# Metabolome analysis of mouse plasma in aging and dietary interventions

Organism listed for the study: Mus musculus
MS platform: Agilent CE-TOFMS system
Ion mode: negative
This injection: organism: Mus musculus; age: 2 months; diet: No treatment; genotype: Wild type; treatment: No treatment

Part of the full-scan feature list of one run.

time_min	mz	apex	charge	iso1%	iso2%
17.24	61.637	1.5e3	-	-	-
17.25	59.949	7.5e3	-	-	-
17.25	61.090	3.0e3	-	-	-
17.25	60.740	2.9e3	-	-	-
17.25	89.027	1.6e3	-	-	-
17.25	344.976	1.4e3	-	-	-
17.26	60.211	6.0e3	-	-	-
17.26	60.378	4.7e3	-	-	-
17.26	134.047	2.4e3	-	-	-
17.26	194.984	2.3e3	-	-	-
17.27	120.817	2.7e3	-	-	-
17.28	60.247	5.8e3	-	-	-
17.28	60.405	4.5e3	-	-	-
17.28	121.547	1.6e3	-	-	-
17.29	60.184	6.9e3	-	-	-
17.29	120.568	3.4e3	-	-	-
17.30	121.304	2.0e3	-	-	-
17.30	118.059	2.0e3	-	-	-
17.30	121.406	2.0e3	-	-	-
17.30	61.568	1.7e3	-	-	-
17.30	106.025	1.7e3	-	-	-
17.30	118.628	1.6e3	-	-	-
17.30	61.609	1.6e3	-	-	-
17.31	58.874	4.0e3	-	-	-
17.31	60.717	3.2e3	-	-	-
17.31	118.135	2.0e3	-	-	-
17.33	92.627	1.5e3	-	-	-
17.33	61.874	1.3e3	-	-	-
17.34	58.941	4.5e3	-	-	-
17.34	60.672	3.3e3	-	-	-
17.36	120.332	4.8e3	-	-	-
17.36	120.843	2.6e3	-	-	-
17.36	124.035	1.8e3	-	-	-
17.36	61.500	1.7e3	-	-	-
17.37	60.555	3.4e3	-	-	-
17.38	118.958	1.6e3	-	-	-
17.39	60.482	4.1e3	-	-	-
17.39	120.472	4.0e3	-	-	-
17.40	60.505	3.8e3	-	-	-
17.40	60.532	3.7e3	-	-	-
17.40	61.481	1.8e3	-	-	-
17.41	118.933	1.7e3	-	-	-
17.43	58.713	4.3e3	-	-	-
17.43	123.992	1.8e3	-	-	-
17.44	61.623	1.5e3	-	-	-
17.45	58.820	4.0e3	-	-	-
17.45	58.580	3.4e3	-	-	-
17.45	61.650	1.5e3	-	-	-
17.46	122.036	2.4e3	-	-	-
17.46	682.024	1.7e3	-	-	-
17.46	61.700	1.5e3	-	-	-
17.46	92.665	1.4e3	-	-	-
17.47	61.536	1.7e3	-	-	-
17.49	60.184	6.8e3	-	-	-
17.49	121.278	2.1e3	-	-	-
17.49	61.372	1.9e3	-	-	-
17.50	60.166	6.6e3	-	-	-
17.50	58.704	4.0e3	-	-	-
17.50	61.454	1.9e3	-	-	-
17.52	61.208	2.3e3	-	-	-
17.52	92.537	1.9e3	-	-	-
17.53	144.995	2.5e3	-	-	-
17.53	61.691	1.4e3	-	-	-
17.56	60.908	2.5e3	-	-	-
17.56	61.317	2.0e3	-	-	-
17.57	60.854	2.7e3	-	-	-
17.57	91.036	2.2e3	-	-	-
17.57	77.022	1.7e3	-	-	-
17.58	60.247	5.8e3	-	-	-
17.58	61.285	2.0e3	-	-	-
17.58	61.463	1.8e3	-	-	-
17.59	194.989	2.9e3	-	-	-
17.59	118.926	1.8e3	-	-	-
17.60	60.749	2.9e3	-	-	-
17.60	121.143	2.7e3	-	-	-
17.60	118.236	2.2e3	-	-	-
17.62	60.636	3.3e3	-	-	-
17.62	61.363	2.0e3	-	-	-
17.62	118.072	1.9e3	-	-	-
17.62	92.627	1.4e3	-	-	-
17.63	92.503	2.1e3	-	-	-
17.64	94.016	4.4e3	-	-	-
17.64	92.336	3.0e3	-	-	-
17.64	118.388	1.8e3	-	-	-
17.65	120.204	6.7e3	-	-	-
17.66	120.173	7.3e3	-	-	-
17.67	58.615	3.6e3	-	-	-
17.67	61.226	2.2e3	-	-	-
17.67	61.326	2.0e3	-	-	-
17.67	106.025	1.7e3	-	-	-
17.68	121.765	1.4e3	-	-	-
17.69	61.245	2.2e3	-	-	-
17.69	118.527	1.8e3	-	-	-
17.69	62.131	1.4e3	-	-	-
17.70	118.147	1.9e3	-	-	-
17.72	61.454	1.8e3	-	-	-
17.73	58.794	4.3e3	-	-	-
17.73	124.035	1.6e3	-	-	-
17.74	120.280	5.0e3	-	-	-
17.74	150.043	1.5e3	-	-	-
17.74	61.755	1.4e3	-	-	-
17.75	60.338	4.9e3	-	-	-
17.75	144.991	2.5e3	-	-	-
17.75	121.201	2.2e3	-	-	-
17.75	123.990	1.6e3	-	-	-
17.75	62.066	1.4e3	-	-	-
17.76	144.995	2.1e3	-	-	-
17.76	61.582	1.6e3	-	-	-
17.77	120.210	6.5e3	-	-	-
17.77	106.021	1.7e3	-	-	-
17.78	60.206	6.4e3	-	-	-
17.78	92.190	4.7e3	-	-	-
17.78	60.799	2.8e3	-	-	-
17.79	92.162	5.7e3	-	-	-
17.79	61.090	3.0e3	-	-	-
17.79	118.553	1.8e3	-	-	-
17.82	121.624	1.6e3	-	-	-
17.84	60.378	4.6e3	-	-	-
17.84	118.015	1.8e3	-	-	-
17.85	119.988	6.0e3	-	-	-
17.86	119.891	7.2e3	-	-	-
17.86	60.261	5.6e3	-	-	-
17.86	60.754	2.9e3	-	-	-
17.86	60.781	2.9e3	-	-	-
17.87	91.034	1.6e3	-	-	-
17.88	123.989	1.8e3	-	-	-
17.89	58.847	4.0e3	-	-	-
17.89	118.312	1.8e3	-	-	-
17.90	60.247	5.5e3	-	-	-
17.90	124.036	1.8e3	-	-	-
17.90	89.024	1.6e3	-	-	-
17.92	61.888	1.4e3	-	-	-
17.93	61.190	2.3e3	-	-	-
17.93	118.489	1.9e3	-	-	-
17.93	682.031	1.6e3	-	-	-
17.94	60.233	6.0e3	-	-	-
17.94	58.784	4.1e3	-	-	-
17.94	60.650	3.3e3	-	-	-
17.94	121.143	2.6e3	-	-	-
17.94	120.907	2.5e3	-	-	-
17.95	61.122	2.6e3	-	-	-
17.95	121.214	2.2e3	-	-	-
17.95	118.514	1.7e3	-	-	-
17.96	59.896	8.3e3	-	-	-
17.97	120.173	7.0e3	-	-	-
17.97	60.184	6.4e3	-	-	-
17.97	61.390	1.8e3	-	-	-
17.98	120.281	4.9e3	-	-	-
17.98	144.996	2.0e3	-	-	-
17.98	94.995	1.6e3	-	-	-
17.98	92.666	1.3e3	-	-	-
17.99	60.256	5.7e3	-	-	-
17.99	118.717	1.7e3	-	-	-
17.99	121.907	1.3e3	-	-	-
18.00	60.863	2.7e3	-	-	-
18.00	61.865	1.4e3	-	-	-
18.02	120.932	2.5e3	-	-	-
18.02	77.023	1.5e3	-	-	-
18.03	194.989	2.5e3	-	-	-
18.04	120.306	4.8e3	-	-	-
18.04	92.191	4.7e3	-	-	-
18.05	60.772	2.9e3	-	-	-
18.05	94.991	2.1e3	-	-	-
18.05	118.673	1.8e3	-	-	-
18.05	61.692	1.5e3	-	-	-
18.06	60.518	3.8e3	-	-	-
18.06	61.190	2.3e3	-	-	-
18.06	118.540	1.7e3	-	-	-
18.06	124.035	1.7e3	-	-	-
18.08	120.523	3.8e3	-	-	-
18.08	61.285	2.1e3	-	-	-
18.11	120.677	3.1e3	-	-	-
18.11	61.573	1.7e3	-	-	-
18.12	123.990	1.6e3	-	-	-
18.13	144.996	2.2e3	-	-	-
18.13	121.355	1.8e3	-	-	-
18.14	121.804	1.4e3	-	-	-
18.15	60.541	3.7e3	-	-	-
18.15	118.793	1.6e3	-	-	-
18.16	91.037	2.2e3	-	-	-
18.17	60.582	3.5e3	-	-	-
18.17	134.044	2.7e3	-	-	-
18.18	106.021	1.7e3	-	-	-
18.18	61.938	1.3e3	-	-	-
18.19	120.173	6.9e3	-	-	-
18.19	62.112	1.4e3	-	-	-
18.21	60.922	2.4e3	-	-	-
18.21	144.991	2.2e3	-	-	-
18.22	58.941	4.4e3	-	-	-
18.22	92.638	1.5e3	-	-	-
18.22	61.792	1.5e3	-	-	-
18.23	58.580	3.2e3	-	-	-
18.23	92.683	1.3e3	-	-	-
18.24	118.907	1.6e3	-	-	-
18.25	120.971	2.3e3	-	-	-
18.25	682.023	1.7e3	-	-	-
18.26	119.924	6.8e3	-	-	-
18.26	92.196	4.8e3	-	-	-
18.26	106.025	1.7e3	-	-	-
18.26	118.831	1.5e3	-	-	-
